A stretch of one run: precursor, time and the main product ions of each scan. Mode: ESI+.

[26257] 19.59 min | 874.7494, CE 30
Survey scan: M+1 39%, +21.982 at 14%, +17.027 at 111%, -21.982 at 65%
{95.0852, 57}; {109.1012, 48}; {121.1009, 76}; {135.1176, 52}; {184.0741, 87}; {238.8387, 45}; {277.2141, 64}; {358.6732, 45}; {457.5488, 42}; {487.1155, 48}; {561.4825, 56}; {589.4968, 100}; {686.2281, 44}

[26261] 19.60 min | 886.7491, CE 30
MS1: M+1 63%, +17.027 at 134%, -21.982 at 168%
{95.0857, 24}; {184.0738, 100}; {214.9147, 21}; {440.2111, 19}; {601.4965, 26}

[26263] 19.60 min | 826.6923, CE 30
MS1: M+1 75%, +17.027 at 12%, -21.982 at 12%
{91.0540, 33}; {93.0698, 45}; {95.0854, 100}; {97.1014, 44}; {100.9946, 33}; {109.1005, 34}; {119.0850, 34}; {121.1008, 51}; {123.1168, 41}; {133.1017, 43}; {135.1171, 60}; {137.1322, 32}; {145.1008, 32}; {157.1022, 31}; {161.1325, 59}; {184.0739, 49}; {239.7389, 32}; {505.4226, 54}; {508.4238, 31}; {531.4433, 44}; {533.4556, 84}; {597.4719, 31}

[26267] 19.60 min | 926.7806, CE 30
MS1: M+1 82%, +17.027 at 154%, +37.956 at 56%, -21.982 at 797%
{149.1323, 34}; {184.0737, 45}; {209.8520, 26}; {215.2072, 26}; {233.9536, 28}; {589.5212, 100}; {613.4943, 33}

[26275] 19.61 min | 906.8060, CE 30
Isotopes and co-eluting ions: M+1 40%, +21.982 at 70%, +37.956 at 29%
{95.0855, 100}; {96.0890, 41}; {97.1014, 35}; {109.1010, 66}; {121.1014, 76}; {135.1174, 54}; {161.1308, 38}; {236.9668, 28}; {287.2385, 85}; {339.2900, 71}; {575.5182, 41}; {577.5197, 41}; {589.5164, 46}; {590.5229, 46}; {603.5345, 62}; {625.5159, 55}; {847.8126, 39}

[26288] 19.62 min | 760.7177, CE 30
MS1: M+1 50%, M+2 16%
{88.1120, 100}; {89.1150, 2}; {133.0867, 3}; {184.0732, 5}; {286.0479, 2}; {410.7530, 2}; {620.6831, 2}

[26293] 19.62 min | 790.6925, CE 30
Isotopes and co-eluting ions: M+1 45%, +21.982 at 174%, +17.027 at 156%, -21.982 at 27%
{89.0600, 73}; {91.9164, 39}; {95.0853, 55}; {107.0608, 32}; {123.1171, 55}; {133.0857, 50}; {184.0738, 100}; {516.7971, 35}; {546.4585, 59}; {547.4634, 63}; {599.5933, 34}

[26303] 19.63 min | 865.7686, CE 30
{91.0547, 29}; {95.0856, 100}; {107.0861, 37}; {109.1009, 38}; {121.1015, 41}; {123.1172, 35}; {133.1013, 34}; {135.1178, 34}; {156.8345, 26}; {440.0889, 31}; {546.4605, 43}; {547.4655, 47}; {549.4926, 60}; {551.5051, 72}; {561.4861, 93}; {563.5044, 48}; {577.5179, 45}; {589.5189, 86}; {675.3389, 31}

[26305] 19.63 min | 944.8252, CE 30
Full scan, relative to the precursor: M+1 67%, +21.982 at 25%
{109.1012, 73}; {117.1049, 86}; {121.1015, 68}; {133.1013, 71}; {187.9459, 65}; {401.9371, 82}; {603.5308, 100}; {617.5451, 93}; {642.8459, 74}; {643.4650, 89}; {848.3617, 85}

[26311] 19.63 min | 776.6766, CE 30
{123.4222, 85}; {163.7110, 79}; {184.0734, 87}; {359.6281, 100}

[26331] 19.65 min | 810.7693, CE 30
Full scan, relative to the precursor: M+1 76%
{102.1275, 100}; {179.7963, 6}; {184.0736, 12}; {319.6810, 5}; {459.3772, 6}; {512.1484, 6}

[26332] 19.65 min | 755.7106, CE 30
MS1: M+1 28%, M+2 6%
{83.9582, 44}; {88.1125, 46}; {95.0852, 54}; {451.3830, 92}; {473.3610, 100}; {530.9779, 38}; {568.4998, 35}; {625.5238, 43}

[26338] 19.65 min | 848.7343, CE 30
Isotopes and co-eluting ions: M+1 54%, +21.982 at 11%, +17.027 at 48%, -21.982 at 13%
{95.0855, 80}; {102.1278, 37}; {109.1014, 100}; {149.9847, 35}; {184.0722, 33}; {231.8910, 33}; {239.8351, 34}; {265.2170, 43}; {547.4756, 35}; {561.4867, 65}; {563.4824, 37}; {587.5099, 40}; {589.5099, 41}; {709.8746, 34}

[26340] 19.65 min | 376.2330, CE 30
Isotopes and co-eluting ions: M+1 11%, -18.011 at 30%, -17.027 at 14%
{74.7736, 25}; {75.6776, 24}; {76.0052, 24}; {86.8419, 25}; {88.1121, 100}; {100.3622, 24}

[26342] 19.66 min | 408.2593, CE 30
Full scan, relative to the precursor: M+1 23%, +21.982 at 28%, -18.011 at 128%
{53.4273, 100}; {70.1103, 81}; {75.2800, 79}; {78.0863, 75}; {139.9459, 83}

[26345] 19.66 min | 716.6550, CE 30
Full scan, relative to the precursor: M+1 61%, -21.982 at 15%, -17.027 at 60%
{88.1124, 54}; {89.0599, 100}; {103.0434, 30}; {104.0652, 27}; {130.0876, 31}; {133.0862, 91}; {314.3372, 30}; {382.8505, 36}; {461.4864, 28}; {472.5293, 35}

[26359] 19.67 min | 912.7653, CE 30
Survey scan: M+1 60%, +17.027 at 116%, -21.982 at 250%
{103.8886, 51}; {107.0852, 60}; {109.1007, 81}; {135.1165, 59}; {168.7897, 48}; {184.0726, 61}; {295.9789, 55}; {575.5090, 75}; {577.5197, 66}; {613.4868, 61}; {627.4949, 53}; {912.7693, 100}

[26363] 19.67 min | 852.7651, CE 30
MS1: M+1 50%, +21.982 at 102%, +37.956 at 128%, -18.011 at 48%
{93.0699, 71}; {93.0985, 58}; {95.0855, 100}; {97.1013, 62}; {109.1012, 57}; {121.1014, 92}; {123.1163, 75}; {134.0708, 71}; {135.1166, 65}; {147.1182, 56}; {228.0546, 55}; {502.7639, 51}; {550.4941, 61}; {605.0313, 63}

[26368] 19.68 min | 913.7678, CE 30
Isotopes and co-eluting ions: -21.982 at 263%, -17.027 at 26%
{105.0698, 59}; {107.0857, 55}; {109.1015, 53}; {116.0939, 50}; {117.0699, 100}; {119.0859, 78}; {121.1015, 85}; {123.1170, 52}; {131.0851, 60}; {133.1014, 49}; {135.1169, 65}; {145.1016, 92}; {147.1165, 67}; {159.1170, 63}; {173.1327, 74}; {184.0735, 63}; {201.1642, 76}; {284.8275, 42}; {311.2596, 91}; {386.2441, 41}; {595.4734, 95}; {615.4942, 54}

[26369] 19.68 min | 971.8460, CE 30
{102.1275, 100}; {310.3103, 20}; {311.3158, 18}; {564.5098, 60}; {565.5113, 43}; {851.7689, 15}

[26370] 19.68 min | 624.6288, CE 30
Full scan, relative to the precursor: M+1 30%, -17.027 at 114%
{88.1120, 100}; {109.1021, 60}; {112.9029, 52}; {139.1541, 53}; {144.1298, 53}; {171.0401, 54}; {384.1205, 52}

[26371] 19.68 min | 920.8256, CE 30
{102.1277, 32}; {105.0699, 28}; {109.1010, 64}; {121.1013, 43}; {135.1167, 44}; {149.1318, 45}; {261.2228, 62}; {277.2163, 29}; {587.5024, 36}; {589.5056, 39}; {591.5366, 100}; {601.5217, 50}; {602.5209, 40}; {603.5301, 42}

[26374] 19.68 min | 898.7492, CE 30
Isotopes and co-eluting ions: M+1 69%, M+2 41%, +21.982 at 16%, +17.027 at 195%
{95.0855, 45}; {97.1016, 29}; {107.0852, 25}; {109.1016, 32}; {121.1013, 30}; {135.1165, 34}; {147.1169, 22}; {149.1328, 23}; {161.1324, 19}; {179.1432, 57}; {197.1346, 18}; {277.2168, 35}; {288.7783, 22}; {325.2749, 32}; {482.8862, 20}; {563.5048, 46}; {589.5248, 27}; {616.4960, 32}; {640.7253, 22}; {719.6653, 20}; {898.7471, 100}

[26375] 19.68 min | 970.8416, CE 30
{102.1279, 3}; {109.1012, 5}; {121.1009, 3}; {123.1165, 3}; {135.1175, 4}; {239.2377, 4}; {310.3103, 30}; {563.5027, 100}; {564.5085, 10}; {577.5174, 5}

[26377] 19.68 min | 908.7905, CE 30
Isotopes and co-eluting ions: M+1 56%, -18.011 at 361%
{95.0855, 85}; {97.1009, 63}; {109.1011, 82}; {121.1015, 52}; {123.1167, 47}; {192.1633, 37}; {462.1653, 48}; {577.5182, 100}; {587.5019, 56}; {591.5286, 49}; {605.5229, 38}; {781.5922, 38}

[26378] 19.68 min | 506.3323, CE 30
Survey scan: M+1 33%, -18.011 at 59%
{54.7944, 11}; {59.8822, 11}; {78.7237, 9}; {88.1119, 100}; {100.8510, 10}; {108.7153, 9}; {446.3685, 11}

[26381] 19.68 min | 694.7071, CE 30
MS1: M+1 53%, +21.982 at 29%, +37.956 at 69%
{88.1119, 100}; {102.1278, 37}; {110.9596, 34}; {115.1042, 29}; {128.0881, 30}

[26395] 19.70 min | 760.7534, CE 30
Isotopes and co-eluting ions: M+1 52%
{88.1120, 4}; {89.0599, 1}; {102.1275, 100}; {184.0736, 2}; {283.0383, 1}

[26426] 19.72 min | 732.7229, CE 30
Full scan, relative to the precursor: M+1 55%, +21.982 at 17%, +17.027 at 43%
{88.1118, 61}; {89.0598, 100}; {133.0860, 87}; {422.6569, 31}; {591.5502, 48}

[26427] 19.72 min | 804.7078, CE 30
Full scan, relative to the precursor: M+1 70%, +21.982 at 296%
{133.0858, 50}; {184.0729, 100}; {209.7901, 39}; {467.7747, 44}; {595.3727, 43}

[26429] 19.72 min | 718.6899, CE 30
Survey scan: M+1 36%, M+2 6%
{81.0704, 42}; {95.0853, 61}; {97.1009, 52}; {109.1012, 28}; {590.6835, 34}; {718.6802, 100}

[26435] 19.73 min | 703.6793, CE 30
{88.1121, 46}; {89.0597, 100}; {133.0864, 68}; {152.8381, 35}

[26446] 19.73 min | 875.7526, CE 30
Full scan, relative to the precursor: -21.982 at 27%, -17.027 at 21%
{95.0859, 100}; {97.1011, 47}; {105.0698, 38}; {107.0858, 52}; {109.1013, 78}; {117.0710, 33}; {119.0852, 57}; {121.1011, 92}; {135.1166, 64}; {161.1333, 45}; {184.0737, 57}; {384.1486, 40}; {557.4578, 79}; {563.5049, 49}; {575.5074, 94}; {577.4922, 62}; {583.4996, 38}; {589.5074, 53}; {603.5264, 57}; {731.6238, 44}

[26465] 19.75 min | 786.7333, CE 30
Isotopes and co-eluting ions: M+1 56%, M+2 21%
{88.1118, 100}; {184.0735, 28}; {244.7376, 6}; {400.2184, 6}; {461.7812, 7}

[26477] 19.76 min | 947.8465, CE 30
{102.1276, 100}; {109.1010, 28}; {121.1016, 30}; {135.1167, 51}; {161.1321, 31}; {531.8922, 30}; {617.5599, 26}; {618.5528, 39}

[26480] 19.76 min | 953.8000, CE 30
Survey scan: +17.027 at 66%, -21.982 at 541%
{121.1023, 38}; {123.1170, 37}; {205.1600, 48}; {463.5406, 35}; {496.4195, 35}; {591.5168, 33}; {617.5557, 100}; {638.3730, 32}; {817.0982, 33}

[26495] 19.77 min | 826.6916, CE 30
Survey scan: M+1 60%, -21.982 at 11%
{91.0542, 37}; {93.0698, 40}; {95.0853, 84}; {109.1013, 71}; {110.1043, 51}; {119.0850, 54}; {121.1013, 62}; {131.0859, 45}; {135.1168, 54}; {147.1158, 35}; {161.1332, 55}; {184.0738, 100}; {243.8748, 32}; {387.2784, 34}; {508.4462, 44}; {509.4494, 36}; {534.4570, 82}; {535.4586, 39}; {536.4869, 33}; {562.4919, 40}; {569.4555, 37}; {585.4777, 56}

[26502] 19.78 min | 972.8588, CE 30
{102.1277, 100}; {131.0858, 22}; {279.9110, 15}; {282.2808, 31}; {288.9472, 18}; {670.4897, 37}; {939.6125, 19}; {965.7076, 17}

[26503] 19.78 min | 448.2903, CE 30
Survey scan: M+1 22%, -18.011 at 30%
{59.7646, 7}; {88.1119, 100}; {102.1275, 16}; {120.2576, 6}; {126.4811, 7}; {226.4075, 7}

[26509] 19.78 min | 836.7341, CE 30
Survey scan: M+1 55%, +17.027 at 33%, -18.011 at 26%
{88.1120, 38}; {94.1103, 32}; {95.0856, 71}; {102.1281, 72}; {109.1010, 82}; {184.0733, 50}; {330.8922, 43}; {366.3737, 34}; {549.4855, 66}; {561.4885, 100}; {589.5193, 95}; {617.5519, 82}

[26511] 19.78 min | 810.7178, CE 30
{88.1120, 100}; {95.9247, 20}; {155.9263, 20}; {184.0754, 28}; {338.7083, 22}; {535.4770, 33}; {577.5231, 22}

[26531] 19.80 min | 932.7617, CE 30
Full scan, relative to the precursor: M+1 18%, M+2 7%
{102.1280, 78}; {107.0855, 54}; {109.1010, 90}; {135.1176, 56}; {261.2201, 58}; {589.5187, 87}; {617.5467, 100}; {780.6535, 68}

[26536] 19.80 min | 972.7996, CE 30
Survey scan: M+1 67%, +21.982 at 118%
{102.1277, 100}; {589.1768, 14}; {666.4598, 20}; {669.4863, 23}; {670.4869, 30}

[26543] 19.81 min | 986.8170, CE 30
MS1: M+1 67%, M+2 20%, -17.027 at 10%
{111.1167, 11}; {190.0191, 11}; {310.3110, 31}; {311.3127, 20}; {490.9102, 10}; {577.5205, 48}; {578.5216, 96}; {579.5239, 100}; {780.3325, 10}; {828.5615, 11}

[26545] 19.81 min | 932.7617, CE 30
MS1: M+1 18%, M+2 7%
{102.1281, 58}; {109.1008, 100}; {111.1160, 53}; {121.1010, 67}; {123.1166, 57}; {562.1879, 52}; {587.5052, 75}; {603.5351, 99}; {615.5428, 60}

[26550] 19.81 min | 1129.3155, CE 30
{149.0451, 100}; {193.1458, 70}; {221.0867, 97}; {228.9416, 68}; {239.0938, 76}; {281.0488, 78}; {299.0628, 96}; {355.0729, 77}; {422.7404, 70}

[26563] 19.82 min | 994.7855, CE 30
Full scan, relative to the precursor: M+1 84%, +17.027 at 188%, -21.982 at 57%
{152.8945, 45}; {310.3097, 100}; {444.8716, 42}; {587.5383, 94}; {712.5154, 47}; {925.3365, 43}

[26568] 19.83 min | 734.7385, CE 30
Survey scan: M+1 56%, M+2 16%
{77.7018, 5}; {88.1120, 100}; {102.1274, 48}; {123.2620, 6}

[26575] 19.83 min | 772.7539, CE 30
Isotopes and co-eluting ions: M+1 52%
{87.9913, 5}; {88.1119, 100}; {130.0893, 5}; {184.0735, 21}; {247.8424, 6}; {265.3142, 5}; {583.1081, 5}

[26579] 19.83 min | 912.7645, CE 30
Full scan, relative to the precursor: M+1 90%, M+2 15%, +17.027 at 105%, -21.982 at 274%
{97.1014, 40}; {107.0858, 42}; {109.1011, 44}; {119.0855, 24}; {121.1011, 40}; {133.1021, 33}; {145.1013, 33}; {149.1326, 47}; {161.1330, 34}; {178.0270, 26}; {276.9877, 31}; {283.6949, 29}; {325.2725, 38}; {339.2929, 28}; {353.3058, 26}; {575.5091, 30}; {577.5171, 63}; {912.7722, 100}

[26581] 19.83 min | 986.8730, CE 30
{109.1015, 16}; {149.1306, 7}; {151.1293, 5}; {272.2843, 6}; {288.0383, 7}; {310.3112, 24}; {311.3139, 30}; {312.3194, 6}; {577.5221, 25}; {578.5218, 100}; {579.5262, 79}; {618.9634, 6}

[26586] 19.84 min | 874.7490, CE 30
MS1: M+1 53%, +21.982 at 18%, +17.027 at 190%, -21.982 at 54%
{93.0702, 50}; {95.0853, 68}; {107.0855, 36}; {109.1013, 67}; {123.1169, 54}; {135.1167, 42}; {137.1328, 33}; {140.1417, 37}; {149.1330, 36}; {151.1481, 39}; {184.0736, 50}; {575.4933, 49}; {587.5076, 43}; {589.5031, 47}; {615.5361, 100}; {733.7028, 44}

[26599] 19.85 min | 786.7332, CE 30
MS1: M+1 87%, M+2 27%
{88.1119, 100}; {102.1275, 74}; {184.0732, 41}; {211.9632, 9}

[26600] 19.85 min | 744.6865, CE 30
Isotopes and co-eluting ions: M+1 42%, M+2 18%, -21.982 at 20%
{150.8042, 81}; {179.6912, 80}; {184.0725, 100}

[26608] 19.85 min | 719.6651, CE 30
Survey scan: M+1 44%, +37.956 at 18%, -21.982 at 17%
{88.1119, 100}; {90.2344, 9}; {100.7930, 9}; {174.2707, 9}; {197.3206, 9}; {243.3270, 10}; {370.0973, 9}; {647.5125, 9}

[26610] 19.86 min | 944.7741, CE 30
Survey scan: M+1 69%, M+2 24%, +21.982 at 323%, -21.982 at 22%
{109.1009, 70}; {122.0938, 54}; {131.0861, 74}; {133.1021, 63}; {135.1169, 94}; {150.8110, 64}; {301.8563, 51}; {474.2852, 56}; {590.9344, 58}; {603.5331, 100}; {627.5322, 60}

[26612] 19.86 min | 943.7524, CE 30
{105.0698, 71}; {109.1006, 62}; {109.1454, 44}; {119.0857, 87}; {121.1015, 99}; {131.0861, 100}; {135.1171, 88}; {145.1011, 49}; {147.1172, 55}; {149.1330, 69}; {161.1326, 97}; {163.1479, 66}; {175.1476, 68}; {277.2174, 59}; {287.2366, 53}; {435.4838, 44}; {603.5333, 99}; {604.5410, 76}; {605.5560, 57}; {622.5001, 56}; {626.5262, 55}; {943.7500, 49}

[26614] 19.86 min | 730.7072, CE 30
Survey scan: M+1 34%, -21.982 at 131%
{111.9790, 40}; {156.1645, 48}; {221.0231, 48}; {273.7672, 59}; {339.2880, 100}; {347.7879, 50}; {365.7705, 56}; {423.0224, 50}

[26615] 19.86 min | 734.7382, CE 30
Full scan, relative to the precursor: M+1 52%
{88.1120, 100}; {102.1276, 28}; {323.1760, 18}; {423.3454, 27}

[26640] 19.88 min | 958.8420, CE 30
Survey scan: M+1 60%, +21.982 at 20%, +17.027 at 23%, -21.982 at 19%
{109.1015, 42}; {161.1325, 29}; {310.3141, 37}; {506.8846, 33}; {551.5029, 100}

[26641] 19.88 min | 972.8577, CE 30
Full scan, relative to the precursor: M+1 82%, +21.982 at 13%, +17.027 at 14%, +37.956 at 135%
{102.1276, 100}; {469.5403, 14}; {551.5007, 15}; {565.5169, 24}; {712.9035, 17}

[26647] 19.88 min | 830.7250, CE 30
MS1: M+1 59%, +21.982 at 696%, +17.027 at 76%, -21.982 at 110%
{95.0854, 56}; {109.1010, 56}; {114.9120, 57}; {184.0734, 100}

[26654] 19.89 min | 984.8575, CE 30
{109.1012, 8}; {121.1007, 4}; {123.1168, 3}; {135.1162, 4}; {149.1336, 2}; {296.2958, 5}; {310.3099, 28}; {311.3138, 4}; {368.0683, 2}; {408.2896, 3}; {577.4280, 1}; {577.5184, 100}; {578.5214, 12}; {591.5425, 4}; {753.2234, 2}; {933.3917, 2}

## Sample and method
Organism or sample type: Caenorhabditis elegans
Instrument: Thermo Orbitrap ID-X Tribrid
Genotype: wild type
Method: positive mode lipidomics, C18
Medium: NGM plates with OP50, 51 mM NaCl
Time: day 1 adult
Material: whole worms (day 1 adults)
Sample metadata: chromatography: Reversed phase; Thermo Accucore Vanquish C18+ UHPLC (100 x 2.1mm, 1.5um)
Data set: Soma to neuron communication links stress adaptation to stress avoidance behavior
